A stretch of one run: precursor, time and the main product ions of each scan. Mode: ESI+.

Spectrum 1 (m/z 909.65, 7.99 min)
s >20%: 909.66.

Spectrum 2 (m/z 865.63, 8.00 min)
s >20%: 865.63. w <5%: 184.87,360.32,446.71.

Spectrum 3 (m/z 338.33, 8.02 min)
s >20%: 69.04,81.04,83.05,95.06,97.07,100.05,107.06,111.05,111.09,114.06,121.08,135.09,149.11,338.33.

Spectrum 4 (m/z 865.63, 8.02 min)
s >20%: 865.63. w <5%: 184.87,360.32,393.29,865.50.

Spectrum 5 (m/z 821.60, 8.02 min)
s >20%: 821.60. w <5%: 360.32.

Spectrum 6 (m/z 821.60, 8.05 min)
s >20%: 821.60. w <5%: 184.87,284.81.

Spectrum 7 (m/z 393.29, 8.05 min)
s >20%: 149.00. m 5-20%: 150.00,184.87. w <5%: 158.94,195.05,198.98,393.29.

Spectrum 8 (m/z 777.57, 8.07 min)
s >20%: 777.57. w <5%: 284.80,777.44,777.68.

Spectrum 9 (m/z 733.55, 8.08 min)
s >20%: 733.55. w <5%: 184.87,226.94,346.77.

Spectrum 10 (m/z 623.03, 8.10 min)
s >20%: 477.99,540.00,558.02,623.03. m 5-20%: 289.93,331.94,351.95,393.96,413.97,415.97,455.98,457.98,475.99,541.01.

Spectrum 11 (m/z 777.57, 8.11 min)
s >20%: 777.57. m 5-20%: 158.94,184.87,200.93,226.93,284.80,346.78,352.79,777.48. w <5%: 104.08,245.52,357.19,414.77.

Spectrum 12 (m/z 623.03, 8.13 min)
s >20%: 477.99,540.00,558.01,623.03. m 5-20%: 289.93,331.94,351.95,393.96,413.97,415.97,455.98,475.99,541.01. w <5%: 457.98.

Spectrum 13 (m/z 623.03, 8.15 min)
s >20%: 455.98,475.99,477.98,540.00,558.01,623.03. m 5-20%: 289.93,331.94,351.95,353.95,393.96,413.97,415.96,541.01.

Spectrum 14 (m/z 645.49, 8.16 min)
s >20%: 645.49. w <5%: 158.94,184.87,284.81,346.78,446.71.

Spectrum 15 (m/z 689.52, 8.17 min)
s >20%: 184.87,689.52. m 5-20%: 80.92,90.95,121.04,226.94,284.80,285.80,346.78,352.79,355.13,397.20,414.77,446.70.

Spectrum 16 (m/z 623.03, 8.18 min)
s >20%: 393.96,475.99,477.99,540.00,558.01,623.03. m 5-20%: 289.93,290.92,331.94,351.95,413.97,415.97,455.98,541.01.

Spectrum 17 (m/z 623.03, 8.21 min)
s >20%: 475.99,477.98,540.00,558.02,623.03. m 5-20%: 331.94,351.95,393.96,413.97,415.97,455.98,541.01. w <5%: 289.93,290.91.

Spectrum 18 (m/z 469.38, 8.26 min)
s >20%: 469.38. m 5-20%: 162.89,184.87,284.80. w <5%: 185.88,262.83,302.81,329.16.

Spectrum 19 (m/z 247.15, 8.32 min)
s >20%: 124.06,148.06. m 5-20%: 125.07,165.09.

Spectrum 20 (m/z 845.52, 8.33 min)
s >20%: 543.29,845.52. m 5-20%: 184.87,284.80,544.30. w <5%: 164.90,175.01,200.93,216.91,360.26,446.72,546.62,547.63,708.17.

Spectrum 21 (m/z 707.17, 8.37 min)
s >20%: 707.17. w <5%: 184.87,200.93,224.05,225.03,299.05,300.05,301.05,355.06,356.06,357.06,358.06,359.02,360.02.

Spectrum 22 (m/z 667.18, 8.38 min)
s >20%: 167.03,225.03,239.08,284.80,341.01,355.06,359.02,360.02,429.08,622.02. m 5-20%: 149.02,184.87,285.00,299.05.

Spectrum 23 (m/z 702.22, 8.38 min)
s >20%: 184.87,223.05,225.03,285.00,299.05,355.06,356.06,357.06,359.02,371.09,429.09. m 5-20%: 284.80,360.02,431.08.

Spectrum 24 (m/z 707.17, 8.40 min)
s >20%: 707.17. m 5-20%: 184.87,200.93,284.80,446.71. w <5%: 226.94,300.05,346.78,357.07,402.73,431.09,707.44.

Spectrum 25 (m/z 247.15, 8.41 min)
s >20%: 124.06,148.06. m 5-20%: 107.03,125.07.

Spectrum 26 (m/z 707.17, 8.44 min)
s >20%: 707.17. m 5-20%: 184.87,284.80,285.80,342.76,346.78,369.80. w <5%: 185.87,216.90,437.20,707.46.

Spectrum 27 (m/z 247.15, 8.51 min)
s >20%: 124.06. m 5-20%: 117.93,125.06,148.07,165.09. w <5%: 107.03,115.03,149.07.

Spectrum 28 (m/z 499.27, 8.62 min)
s >20%: 184.87,499.27. m 5-20%: 90.95,162.89,185.87,226.94,284.80. w <5%: 107.94,158.93,252.86,497.28.

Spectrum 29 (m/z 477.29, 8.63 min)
s >20%: 253.03,309.09,365.16. m 5-20%: 147.09,176.99,184.87,254.03,271.04,310.10,327.10,366.16,461.26. w <5%: 255.03,307.10.

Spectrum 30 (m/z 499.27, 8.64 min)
s >20%: 184.87,499.27. m 5-20%: 80.92,162.89,284.80,346.78. w <5%: 90.95,158.94,226.93,252.87,285.80,302.81,357.20,499.38.

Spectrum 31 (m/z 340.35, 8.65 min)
s >20%: 340.35. m 5-20%: 88.05,97.08,102.06,114.06,296.32,338.33. w <5%: 74.03,125.07,133.08.

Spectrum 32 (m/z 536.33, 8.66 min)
s >20%: 184.87,253.03,282.27,284.80,299.29,309.09,365.16,366.16,499.28,536.27. m 5-20%: 80.92,182.87,204.04,254.03.

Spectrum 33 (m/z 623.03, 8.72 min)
s >20%: 475.99,477.99,540.00,558.02,623.03. m 5-20%: 289.93,331.94,351.95,393.96,413.97,415.97,455.98,541.01. w <5%: 559.01.

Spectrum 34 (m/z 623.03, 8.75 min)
s >20%: 393.96,477.99,540.00,558.02,623.03. m 5-20%: 289.93,331.94,351.95,413.97,415.96,455.98,457.98,475.99,541.01.

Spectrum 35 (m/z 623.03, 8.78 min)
s >20%: 393.96,477.98,540.00,558.01,623.03. m 5-20%: 331.94,351.95,413.97,415.96,455.98,457.98,475.99,541.01. w <5%: 289.93.

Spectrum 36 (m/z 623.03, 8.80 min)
s >20%: 477.99,540.00,558.02,623.03. m 5-20%: 331.94,351.95,393.96,413.97,415.97,455.98,457.98,475.99,541.01. w <5%: 290.92.

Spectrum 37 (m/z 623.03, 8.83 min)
s >20%: 393.96,477.99,540.00,558.01,623.03. m 5-20%: 290.92,331.94,351.95,413.97,415.97,455.98,457.98,475.99,541.01.

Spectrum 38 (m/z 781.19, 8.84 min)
s >20%: 781.19. w <5%: 223.05,282.81,284.80,285.00,299.05,300.05,301.05,342.76,355.06,356.06,357.06,372.09,373.09.

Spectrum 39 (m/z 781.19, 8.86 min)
s >20%: 781.19. w <5%: 184.87,223.05,281.04,299.05,301.05,355.06,356.06,357.06,359.02,360.02,361.01,372.09,373.09.

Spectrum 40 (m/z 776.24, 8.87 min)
s >20%: 223.05,281.04,284.99,299.05,300.05,355.06,356.06,357.06,359.02,371.09,372.10,429.08. m 5-20%: 284.80,297.07.

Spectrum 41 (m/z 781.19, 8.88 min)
s >20%: 781.19. m 5-20%: 284.80. w <5%: 150.02,216.91,226.93,285.00,299.05,342.76,355.06,356.06,357.06,359.02,361.02,371.09.

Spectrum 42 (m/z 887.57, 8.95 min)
s >20%: 591.26,609.27,610.27,887.58. m 5-20%: 184.87,190.88,218.90,531.25,549.25,592.26,608.26,611.27. w <5%: 284.81,550.25.

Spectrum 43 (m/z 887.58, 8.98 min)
s >20%: 609.27,610.27,887.57. m 5-20%: 216.90,284.80,549.25,550.25,591.27,592.26,608.26,611.28. w <5%: 226.93,352.79,531.24.

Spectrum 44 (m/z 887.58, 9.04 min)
s >20%: 591.26,609.27,610.28,887.57. m 5-20%: 158.94,342.77,437.19,549.25,592.26,608.26,611.28. w <5%: 226.93,384.74,548.24.

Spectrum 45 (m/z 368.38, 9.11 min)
s >20%: 284.28,326.33,368.38. m 5-20%: 184.87,266.27,285.29,327.33. w <5%: 102.06,124.09,162.98,185.87,186.87,200.19.

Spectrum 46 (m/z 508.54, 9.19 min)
s >20%: 508.54. m 5-20%: 184.87,256.25. w <5%: 184.96,185.87,190.89,205.03,252.86,326.80,339.18,341.20,371.15.

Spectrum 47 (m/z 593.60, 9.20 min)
s >20%: 309.32,310.30,311.30,327.33. w <5%: 90.95,184.87,190.88,226.93,282.27,284.80,312.31,328.33,338.33,593.59.

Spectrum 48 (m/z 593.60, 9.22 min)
s >20%: 309.31,310.30,311.30,327.33. m 5-20%: 90.95,312.31,328.33,593.60. w <5%: 158.94,184.87,190.88,252.87,284.80,338.33.

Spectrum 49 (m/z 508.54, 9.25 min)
s >20%: 508.54. m 5-20%: 256.25. w <5%: 80.92,158.94,184.87,204.96,214.20,216.91,257.25,326.34,336.79,339.18,341.20,508.39.

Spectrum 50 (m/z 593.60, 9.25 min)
s >20%: 309.31,310.30,311.30,327.33. m 5-20%: 90.95,312.30,328.33,593.59. w <5%: 80.92,184.87,252.86,282.27,284.80,591.41.

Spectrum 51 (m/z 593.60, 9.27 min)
s >20%: 310.30,311.30,327.33. m 5-20%: 90.95,309.32,328.33,593.60. w <5%: 158.94,184.87,252.86,282.27,284.80,312.30,357.20.

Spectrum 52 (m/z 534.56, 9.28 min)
s >20%: 184.87,282.27,296.32,534.56. m 5-20%: 80.92,134.98,158.94,256.25,268.28,284.80,297.32,336.79,381.79,532.40.

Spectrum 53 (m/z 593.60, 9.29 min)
s >20%: 310.30,311.30,327.33. m 5-20%: 309.31. w <5%: 107.94,158.94,184.87,190.88,284.81,310.25,328.33,338.34,342.76,593.59.

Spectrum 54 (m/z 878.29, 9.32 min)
s >20%: 359.05,433.07,467.10,541.12,542.12,543.12,615.14. m 5-20%: 226.94,360.05,434.07,435.07,468.10,469.10,544.12.

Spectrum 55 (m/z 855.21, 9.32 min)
s >20%: 855.21. m 5-20%: 299.05,355.06,356.06,357.06,359.02,371.09. w <5%: 223.05,285.00,287.00,360.02,372.09,373.09,430.08.

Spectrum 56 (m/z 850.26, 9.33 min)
s >20%: 223.05,285.00,299.05,355.06,356.06,359.02,371.09,429.08. m 5-20%: 239.08,357.06,360.02,372.09,373.09,430.08.

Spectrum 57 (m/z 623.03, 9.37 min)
s >20%: 455.98,475.99,477.99,540.00,558.02,623.03. m 5-20%: 331.94,333.94,351.95,393.96,395.96,413.97,415.97,541.00.

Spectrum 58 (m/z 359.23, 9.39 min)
s >20%: 359.23. m 5-20%: 90.95,158.94,184.87. w <5%: 299.11.

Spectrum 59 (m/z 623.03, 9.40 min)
s >20%: 477.99,540.00,558.02,623.03. m 5-20%: 289.93,331.94,351.95,393.96,413.97,415.96,455.98,457.98,475.99,541.01.

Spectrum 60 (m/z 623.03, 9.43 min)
s >20%: 393.96,455.98,477.98,540.00,558.01,623.03. m 5-20%: 331.94,351.95,373.96,413.97,415.96,457.98,475.99,541.01.

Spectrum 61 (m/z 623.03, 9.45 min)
s >20%: 393.96,477.98,540.00,558.01,623.03. m 5-20%: 289.93,331.94,351.95,413.97,415.97,455.98,475.99,541.00. w <5%: 478.99.

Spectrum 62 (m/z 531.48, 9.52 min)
s >20%: 90.95,158.94,226.94,531.48. m 5-20%: 161.00,190.88,191.88,381.80,531.34,531.39. w <5%: 82.92,132.96,162.98,184.87.

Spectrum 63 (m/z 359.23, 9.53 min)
s >20%: 359.23. m 5-20%: 90.95,158.94,184.87,342.20,357.16,357.19,359.18.

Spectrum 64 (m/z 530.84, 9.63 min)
s >20%: 90.95,158.94,226.93. m 5-20%: 134.98,184.87,191.89,204.04. w <5%: 175.02,200.93,200.95.

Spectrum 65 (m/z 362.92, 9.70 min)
s >20%: 90.95,158.94. m 5-20%: 184.87,226.93,360.24,361.13,361.23. w <5%: 363.16.

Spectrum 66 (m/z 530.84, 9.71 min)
s >20%: 90.95,158.94,226.94. m 5-20%: 80.92,120.96,159.03,176.95,184.87,200.94,216.90,256.25,259.07,293.05,343.81.

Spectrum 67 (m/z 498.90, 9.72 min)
s >20%: 90.95,158.94,226.94. m 5-20%: 132.96,190.88,227.94,252.87,294.93,296.86,297.12,361.00,363.14,497.27,499.27.

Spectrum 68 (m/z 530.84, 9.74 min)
s >20%: 90.95,158.94,226.93. m 5-20%: 134.98,156.97,175.02,184.87. w <5%: 179.04,216.91,224.01,252.86,381.79,447.23,529.27.

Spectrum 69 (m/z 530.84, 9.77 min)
s >20%: 90.95,158.94,226.93. m 5-20%: 132.96,184.87,190.88,200.93. w <5%: 120.96,189.03,190.02,226.85,228.99.

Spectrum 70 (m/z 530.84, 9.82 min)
s >20%: 90.95,158.94,226.94. m 5-20%: 160.99. w <5%: 107.94,146.98,159.95,170.01,189.03,201.94,204.05,269.94,321.14,325.01.

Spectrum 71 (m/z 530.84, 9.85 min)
s >20%: 90.95,158.94,226.93. m 5-20%: 159.95,200.93,203.05,294.93. w <5%: 184.96,188.99,190.88,204.04,246.95.

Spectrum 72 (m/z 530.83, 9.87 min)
s >20%: 90.95,158.94,226.94. m 5-20%: 184.87,200.93. w <5%: 184.96,325.13,342.20,397.00.

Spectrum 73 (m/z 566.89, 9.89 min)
s >20%: 158.94,226.93,282.27. m 5-20%: 90.95,200.93,227.94,310.30. w <5%: 228.91,260.92,266.97,294.92,315.18,362.92.

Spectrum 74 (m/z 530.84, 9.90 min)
s >20%: 90.95,158.94,226.93. m 5-20%: 132.96,294.92. w <5%: 184.87,205.03.

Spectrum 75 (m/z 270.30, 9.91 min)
s >20%: 186.20,270.30. m 5-20%: 187.20,204.04,226.24. w <5%: 102.10,268.25.

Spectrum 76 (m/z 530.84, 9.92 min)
s >20%: 90.95,158.94,226.93. m 5-20%: 170.01,191.01,200.94. w <5%: 132.96,159.95,160.95,175.01.

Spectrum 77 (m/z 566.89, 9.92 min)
s >20%: 90.95,158.94,226.94. m 5-20%: 146.98,282.27,283.27,310.30. w <5%: 80.92,161.00,162.97,170.01,184.87,296.98,362.91.

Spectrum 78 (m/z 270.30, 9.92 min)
s >20%: 270.30. m 5-20%: 186.20,226.24,227.24,230.12. w <5%: 102.10,132.96,148.06,187.21.

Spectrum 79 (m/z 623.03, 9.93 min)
s >20%: 477.98,540.00,558.02,623.03. m 5-20%: 158.94,216.90,218.90,226.93,393.96,413.97,415.97,455.98,475.99,541.01.

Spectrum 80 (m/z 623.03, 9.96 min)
s >20%: 158.94,226.93,393.96,413.97,477.99,540.00,623.03. m 5-20%: 90.95,216.90,289.93,415.97,455.98,541.01,558.02.

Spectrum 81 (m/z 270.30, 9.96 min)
s >20%: 186.20,270.30. m 5-20%: 102.10,142.14,184.19,226.24. w <5%: 97.07,132.96,134.98,158.17,187.21,230.12.

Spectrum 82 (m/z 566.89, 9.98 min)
s >20%: 90.95,158.94,226.93. m 5-20%: 80.92,160.99,216.90,282.27,294.93,299.30,310.30,311.30. w <5%: 87.95,162.97,227.93.

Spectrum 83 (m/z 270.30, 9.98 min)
s >20%: 186.20,270.30. m 5-20%: 226.24. w <5%: 184.19,187.20,254.23,256.25.

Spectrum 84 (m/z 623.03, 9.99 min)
s >20%: 216.90,226.93,477.99,540.00,558.01,623.03. m 5-20%: 158.94,393.97,413.97,415.97,455.98,475.99,541.00,621.42.

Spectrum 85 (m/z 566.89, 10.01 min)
s >20%: 90.95,158.94,226.93. m 5-20%: 156.96,161.00,282.27,310.30. w <5%: 159.94,184.87,190.88,294.92,295.08,362.92,499.17.

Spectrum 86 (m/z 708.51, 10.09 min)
s >20%: 495.26,496.27,551.33,552.33,607.39,608.39,663.46,664.46. m 5-20%: 200.93,439.20,553.33,609.40,665.46. w <5%: 226.93.

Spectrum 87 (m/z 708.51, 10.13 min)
s >20%: 495.26,496.27,551.33,552.33,607.39,608.39,663.45,664.46. m 5-20%: 439.20,497.27,553.33,609.40,665.46. w <5%: 440.20.

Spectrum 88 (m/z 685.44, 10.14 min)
s >20%: 685.44. w <5%: 226.93.

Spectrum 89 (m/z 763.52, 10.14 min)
s >20%: 101.04,226.93. m 5-20%: 102.05,102.10,158.94,216.90,218.90. w <5%: 90.95,200.94,294.92,362.92,430.91,559.51,763.55.

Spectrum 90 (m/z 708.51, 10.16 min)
s >20%: 495.26,496.27,551.33,552.33,607.39,608.39,663.45,664.46. m 5-20%: 439.20,440.20,553.33,609.40,665.46. w <5%: 497.27.

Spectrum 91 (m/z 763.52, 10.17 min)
s >20%: 101.04,158.94,216.91,226.93. m 5-20%: 90.95,102.10,140.95,218.91,352.89,353.16,354.88,430.90,437.19,559.52.

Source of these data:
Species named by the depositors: Rivulariaceae
Mass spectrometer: maXis
Method: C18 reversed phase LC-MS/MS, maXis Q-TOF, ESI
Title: Cyanobacteria extracts and fractions - LC-MSMS
